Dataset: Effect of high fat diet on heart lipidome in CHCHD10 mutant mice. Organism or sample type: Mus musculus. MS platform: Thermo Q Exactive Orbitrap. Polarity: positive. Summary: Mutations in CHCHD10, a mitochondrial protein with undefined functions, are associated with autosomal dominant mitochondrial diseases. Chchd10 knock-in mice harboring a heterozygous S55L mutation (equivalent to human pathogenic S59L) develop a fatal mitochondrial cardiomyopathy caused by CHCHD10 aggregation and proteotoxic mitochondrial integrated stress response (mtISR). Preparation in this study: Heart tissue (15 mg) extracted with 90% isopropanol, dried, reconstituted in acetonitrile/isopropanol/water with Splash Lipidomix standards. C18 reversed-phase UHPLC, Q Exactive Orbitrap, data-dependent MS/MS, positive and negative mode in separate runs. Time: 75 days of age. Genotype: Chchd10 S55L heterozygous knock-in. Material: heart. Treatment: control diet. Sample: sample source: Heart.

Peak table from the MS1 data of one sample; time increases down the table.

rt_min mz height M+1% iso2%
24.10 634.539 2.4e5 - -
24.12 904.774 1.5e6 - -
24.12 708.664 4.5e5 - -
24.12 392.287 2.9e5 - -
24.14 1000.830 4.5e6 64 -
24.14 936.800 1.3e6 66 -
24.14 931.796 7.1e5 - -
24.14 861.846 5.3e5 - -
24.18 871.846 3.9e6 62 -
24.18 1002.845 3.2e6 - -
24.18 850.730 1.9e6 - -
24.18 827.707 1.6e6 44 -
24.18 912.878 1.3e6 - -
24.18 827.785 1.3e6 - -
24.18 569.540 1.2e6 - -
24.18 1012.864 7.6e5 - -
24.20 603.534 5.0e6 35 -
24.20 523.472 4.6e6 35 -
24.20 885.859 3.8e6 75 35
24.20 549.486 2.6e6 - -
24.20 856.809 2.1e6 - -
24.20 906.846 2.0e6 - -
24.20 857.824 2.0e6 65 -
24.20 884.778 1.8e6 - -
24.20 550.491 1.8e6 - -
24.20 881.782 1.7e6 - -
24.20 860.841 1.3e6 - -
24.20 855.812 1.3e6 - -
24.20 870.824 1.1e6 - -
24.20 854.761 8.5e5 - -
24.20 833.745 5.5e5 - -
24.22 577.519 4.4e6 39 8
24.22 930.847 4.2e6 - -
24.22 921.728 3.2e6 67 -
24.22 932.806 2.1e6 92 -
24.22 857.759 2.0e6 70 -
24.22 892.828 2.0e6 53 -
24.22 883.774 2.0e6 - -
24.22 907.849 1.9e6 - -
24.22 880.775 1.7e6 - -
24.22 901.728 1.7e6 - -
24.24 916.828 4.2e6 74 -
24.24 907.794 3.8e6 - -
24.24 551.503 1.9e6 - -
24.24 866.815 1.1e6 - -
24.24 880.831 1.0e6 - -
24.26 942.848 3.7e6 76 -
24.26 895.714 3.3e6 63 36
24.26 869.699 1.3e6 69 -
24.28 1003.848 2.3e6 - -
24.28 938.814 1.8e6 68 -
24.28 875.673 1.0e6 - -
24.28 632.527 8.8e5 - -
24.28 784.583 5.8e5 - -
24.34 606.654 1.4e6 56 -
24.34 1011.912 1.2e6 - -
24.34 958.823 1.2e6 78 -
24.34 744.552 4.7e5 - -
24.34 964.717 4.6e5 - -
24.34 990.733 4.3e5 - -
24.34 813.764 3.7e5 - -
24.34 984.841 3.7e5 - -
24.34 971.745 2.4e5 - -
24.36 996.892 1.4e6 - -
24.36 1028.860 8.7e5 65 -
24.36 920.769 6.6e5 - -
24.36 831.762 5.0e5 - -
24.36 768.705 3.7e5 - -
24.36 844.737 3.6e5 - -
24.36 438.378 3.4e5 - -
24.36 1070.856 3.3e5 - -
24.38 931.770 3.5e6 54 -
24.38 957.784 2.1e6 50 -
24.38 893.754 1.1e6 56 -
24.38 947.744 9.8e5 58 -
24.38 867.740 9.6e5 55 -
24.38 1036.924 9.5e5 69 -
24.38 995.881 4.3e5 - -
24.38 796.632 3.8e5 - -
24.38 515.424 3.7e5 - -
24.38 454.497 3.1e5 - -
24.40 856.774 2.4e6 55 -
24.40 969.865 8.3e5 - -
24.40 1022.908 6.5e5 - -
24.40 815.706 5.4e5 - -
24.40 841.724 5.4e5 - -
24.40 842.727 5.2e5 - -
24.40 660.952 4.2e5 - -
24.40 974.764 3.4e5 - -
24.40 537.487 3.0e5 - -
24.40 529.439 2.5e5 - -
24.40 638.571 2.5e5 - -
24.42 906.790 4.9e6 - -
24.42 1010.908 1.7e6 - -
24.42 919.770 4.9e5 - -
24.42 649.518 4.6e5 - -
24.42 736.060 3.1e5 - -
24.42 735.061 3.1e5 - -
24.44 880.774 2.0e6 - -
24.44 688.602 7.7e5 - -
24.44 780.741 5.2e5 - -
24.44 889.875 4.7e5 - -
24.44 664.945 3.1e5 - -
24.44 806.721 2.6e5 - -
24.46 1004.860 2.6e6 75 -
24.46 966.843 7.4e5 - -
24.46 992.749 6.2e5 81 -
24.46 535.508 3.8e5 - -
24.46 750.557 3.8e5 - -
24.46 837.733 3.3e5 - -
24.48 806.758 9.5e5 - -
24.48 561.523 6.5e5 - -
24.48 860.797 5.1e5 - -
24.50 932.863 4.9e6 - -
24.50 923.745 3.3e6 63 37
24.50 940.829 2.0e6 - -
24.50 998.907 1.5e6 - -
24.50 372.319 1.2e6 - -
24.50 1072.873 8.7e5 - -
24.50 1030.874 8.5e5 82 -
24.52 903.911 2.2e6 - -
24.52 1012.924 2.2e6 64 -
24.54 933.786 3.4e6 - -
24.54 1040.895 8.5e5 - -
24.54 881.720 4.6e5 - -
24.54 604.496 2.9e5 - -
24.54 415.211 2.6e5 - -
24.56 902.742 1.9e6 - -
24.56 914.765 8.8e5 - -
24.56 629.549 7.9e5 - -
24.58 551.502 4.5e6 36 -
24.58 897.729 3.5e6 65 27
24.58 872.719 9.3e5 - -
24.58 913.760 9.2e5 - -
24.58 999.913 9.0e5 - -
24.58 867.815 6.7e5 - -
24.58 987.858 4.7e5 - -
24.60 894.844 1.5e6 62 -
24.60 960.837 1.5e6 67 -
24.60 871.715 1.0e6 - -
24.60 1046.856 8.5e5 - -
24.60 1014.879 7.3e5 - -
24.60 967.847 5.6e5 - -
24.60 618.511 4.8e5 - -
24.60 888.751 4.4e5 - -
24.62 893.832 1.5e6 - -
24.62 829.727 1.4e6 63 -
24.62 934.786 1.1e6 - -
24.64 966.733 7.7e5 75 -
24.64 940.716 4.6e5 - -
24.66 840.791 1.1e6 - -
24.66 949.757 4.8e5 - -
24.66 1039.942 4.4e5 - -
24.66 887.746 3.5e5 - -
24.66 680.479 3.2e5 - -
24.66 591.533 3.1e5 - -
24.68 893.790 9.0e5 69 -
24.68 664.602 5.8e5 48 -
24.68 834.752 4.8e5 - -
24.68 719.571 3.1e5 - -
24.68 997.896 2.9e5 - -
24.68 438.378 2.6e5 - -
24.70 1006.876 1.9e6 81 -
24.70 915.775 1.3e6 64 -
24.70 959.802 1.3e6 55 -
24.70 895.768 1.1e6 - -
24.70 889.762 1.0e6 55 -
24.70 922.783 9.1e5 - -
24.70 814.667 6.6e5 45 -
24.70 863.745 6.0e5 80 -
24.70 867.774 6.0e5 58 -
24.70 813.656 5.3e5 - -
24.70 611.539 3.3e5 - -
24.70 821.742 3.2e5 - -
24.70 634.685 2.9e5 - -
24.70 313.273 2.5e5 - -
24.72 832.774 3.6e6 58 -
24.72 942.845 2.5e6 - -
24.72 921.785 8.5e5 - -
24.72 941.792 6.0e5 - -
24.72 869.754 5.9e5 82 41
24.72 985.818 5.2e5 - -
24.72 795.627 5.0e5 73 -
24.72 844.741 4.3e5 50 -
24.72 843.739 4.1e5 - -
24.72 837.729 4.1e5 - -
24.72 948.799 3.8e5 - -
24.72 922.823 3.4e5 - -
24.72 1024.925 3.4e5 79 -
24.72 782.722 3.2e5 - -
24.72 906.758 3.1e5 - -
24.72 746.566 2.9e5 - -
24.72 977.833 2.5e5 - -
24.72 841.794 2.5e5 - -
24.72 1020.930 2.4e5 - -
24.74 632.527 5.9e5 - -
24.74 969.863 5.1e5 - -
24.74 576.505 4.9e5 - -
24.74 1038.938 4.7e5 - -
24.74 853.726 3.6e5 - -
24.74 996.889 2.9e5 - -
24.74 550.628 2.7e5 - -
24.74 896.807 2.6e5 - -
24.76 1032.890 6.1e5 93 -
24.76 744.553 5.6e5 - -
24.76 970.917 3.1e5 65 -
24.76 898.821 2.8e5 - -
24.78 962.851 1.6e6 77 -
24.78 587.539 1.4e6 41 -
24.78 589.555 1.0e6 52 -
24.78 891.776 9.9e5 - -
24.78 988.866 5.1e5 81 -
24.78 870.796 3.5e5 - -
24.78 653.549 2.6e5 - -
24.80 865.760 1.9e6 61 -
24.80 839.745 1.2e6 60 16
24.80 535.508 1.2e6 33 -
24.80 843.778 1.1e6 58 27
24.80 817.761 5.8e5 53 -
24.80 813.729 5.4e5 61 -
24.80 717.634 4.8e5 - -
24.80 924.838 2.9e5 63 -
24.82 808.773 3.6e6 61 14
24.82 563.539 2.5e6 45 8
24.82 561.523 1.7e6 52 -
24.82 695.572 1.2e6 51 -
24.82 951.775 9.3e5 77 34
24.82 673.590 8.2e5 38 -
24.82 961.817 7.9e5 - -
24.82 944.901 7.5e5 52 -
24.82 1020.780 3.5e5 - -
24.82 1040.955 3.2e5 79 -
24.82 791.747 3.2e5 62 -
24.82 1026.937 2.7e5 - -
24.84 935.800 4.9e6 47 -
24.84 1014.939 2.2e6 72 31
24.84 537.523 1.5e6 46 -
24.84 631.565 1.2e6 32 -
24.84 782.757 8.9e5 - -
24.84 509.492 6.3e5 - -
24.84 968.858 6.2e5 - -
24.84 711.546 3.9e5 70 -
24.84 890.850 3.7e5 - -
24.84 794.567 3.1e5 - -
24.84 626.521 2.5e5 - -
24.84 259.190 2.4e5 - -
24.86 988.923 4.9e6 78 28
24.86 974.909 3.5e6 67 24
24.86 925.760 2.0e6 56 31
24.86 1000.925 1.5e6 73 -
24.86 532.411 8.1e5 - -
24.86 905.928 8.0e5 - -
24.86 994.762 7.4e5 74 -
24.86 942.794 5.2e5 - -
24.86 1074.890 3.3e5 - -
24.86 918.882 3.3e5 73 -
24.86 1058.906 2.5e5 - -
24.88 605.549 3.0e6 43 12
24.88 1042.909 3.4e5 70 -
24.88 526.431 3.3e5 - -
24.88 1016.895 2.7e5 - -
24.90 758.568 3.9e6 48 -
24.90 788.615 3.8e6 45 13
24.90 962.908 3.6e6 75 25
24.90 810.599 3.0e6 61 -
24.90 948.891 2.4e6 64 25
24.90 784.583 2.2e6 51 -
24.90 760.582 2.2e6 38 13
24.90 920.858 1.8e6 60 -
24.90 782.567 1.3e6 - -
24.90 768.554 1.2e6 - -
24.90 904.737 1.1e6 - -
24.90 808.585 1.0e6 - -
24.90 834.600 1.0e6 38 -
24.90 792.551 9.2e5 49 -
24.90 904.757 8.9e5 82 -
24.90 814.632 6.8e5 - -
24.90 836.616 6.1e5 - -
24.90 787.667 5.1e5 - -
24.90 969.750 4.9e5 - -
24.90 790.537 4.8e5 - -
24.90 627.534 4.6e5 - -
24.90 638.571 4.2e5 - -
24.90 806.567 4.1e5 - -
24.90 482.405 3.9e5 - -
24.90 734.569 3.9e5 - -
24.90 815.700 3.3e5 - -
24.90 770.562 3.1e5 - -
24.90 612.555 2.8e5 - -
24.92 899.744 1.2e6 50 -
24.92 579.534 1.2e6 48 -
24.92 879.746 5.2e5 - -
24.92 1058.997 4.7e5 73 -
24.92 873.728 3.0e5 - -
24.94 857.755 1.6e6 49 19
24.94 936.891 9.1e5 69 -
24.94 895.808 8.1e5 51 -
24.94 918.795 7.5e5 - -
24.94 795.626 6.0e5 - -
24.94 968.748 4.5e5 - -
24.96 1008.891 1.3e6 - -
24.96 848.806 5.9e5 59 -
24.96 769.555 4.4e5 - -
24.96 613.555 4.0e5 - -
24.96 970.915 2.5e5 - -
24.98 892.781 5.0e5 - -
24.98 822.790 4.3e5 53 -
25.00 982.876 3.2e6 74 -
25.00 917.791 1.2e6 - -
25.00 970.876 7.1e5 - -
25.00 943.806 6.3e5 71 -
25.00 1034.907 3.9e5 - -
25.00 996.931 3.5e5 65 -
25.00 874.820 3.0e5 63 -
25.00 987.832 2.8e5 - -
25.00 536.166 2.4e5 - -
25.02 687.546 3.3e5 - -
25.04 944.861 2.8e6 68 -
25.04 671.573 1.8e6 53 -
25.04 1009.895 9.2e5 - -
25.06 695.010 3.1e5 42 -
25.08 892.831 3.7e6 65 25
25.08 693.636 4.8e5 26 -
25.08 949.818 2.6e5 - -
25.10 808.774 1.2e6 - -
25.10 867.819 1.1e6 31 -
25.10 662.717 3.5e5 41 -
25.10 1035.912 3.4e5 - -
25.10 1090.915 2.5e5 90 -
25.12 893.791 1.5e6 70 -
25.12 662.948 9.4e5 - -
25.12 718.649 9.0e5 52 16
25.12 552.506 3.5e5 - -
25.14 589.555 4.6e6 46 -
25.14 845.795 2.1e6 57 16
25.14 946.915 1.8e6 71 21
25.14 883.750 6.9e5 56 26
25.14 990.883 6.2e5 81 -
25.14 632.528 6.0e5 - -
25.14 871.809 5.8e5 62 24
25.14 904.868 5.7e5 65 -
25.14 972.932 4.4e5 74 -
25.14 918.884 4.1e5 58 -
25.14 952.752 3.9e5 36 -
25.14 570.458 2.8e5 - -
25.14 856.810 2.8e5 58 -
25.14 614.483 2.7e5 - -
25.16 841.761 4.0e6 56 20
25.16 819.779 1.7e6 59 23
25.16 920.899 1.4e6 71 19
25.16 591.569 7.0e5 46 -
25.16 857.733 5.5e5 - -
25.16 1028.955 4.5e5 90 -
25.16 878.852 4.2e5 66 -
25.16 736.062 3.6e5 - -
25.16 892.868 3.3e5 60 -
25.16 926.737 3.0e5 - -
25.18 537.523 4.7e6 42 8
25.18 984.893 3.5e6 82 -
25.18 963.832 1.1e6 36 -
25.18 1016.955 1.1e6 70 26
25.18 737.058 7.3e5 51 -
25.18 1042.970 5.3e5 63 29
25.18 661.952 4.8e5 - -
25.18 894.884 4.6e5 45 -
25.18 515.425 3.8e5 - -
25.18 735.062 3.4e5 - -
25.18 989.849 3.2e5 - -
25.18 392.287 2.8e5 - -
25.20 810.789 4.6e6 62 18
25.20 937.817 2.7e6 54 -
25.20 964.870 1.4e6 81 -
25.20 815.745 1.0e6 58 17
25.20 1002.941 7.8e5 69 27
25.20 793.762 5.9e5 48 -
25.20 953.793 4.5e5 70 38
25.20 633.581 3.3e5 50 -
25.20 566.558 2.9e5 - -
25.20 633.532 2.7e5 - -
25.22 911.801 2.4e6 54 13
25.22 990.939 1.1e6 68 25
25.22 948.888 7.3e5 - -
25.22 976.925 6.8e5 71 25
25.22 663.949 5.1e5 64 -
25.22 660.953 5.0e5 - -
25.22 927.776 4.2e5 79 -
25.22 529.440 3.3e5 - -
25.24 950.906 2.9e5 50 -
25.26 940.867 3.4e6 70 -
25.26 885.786 7.7e5 47 18
25.26 945.822 4.8e5 64 -
25.26 964.924 3.3e5 64 -
25.26 510.561 3.1e5 - -
25.26 501.409 2.8e5 - -
25.28 914.852 3.8e6 64 -
25.28 1010.907 8.6e5 74 -
25.28 919.807 5.8e5 61 -
25.28 1036.923 4.3e5 61 -
25.28 876.837 4.1e5 62 -
25.28 993.904 3.0e5 - -
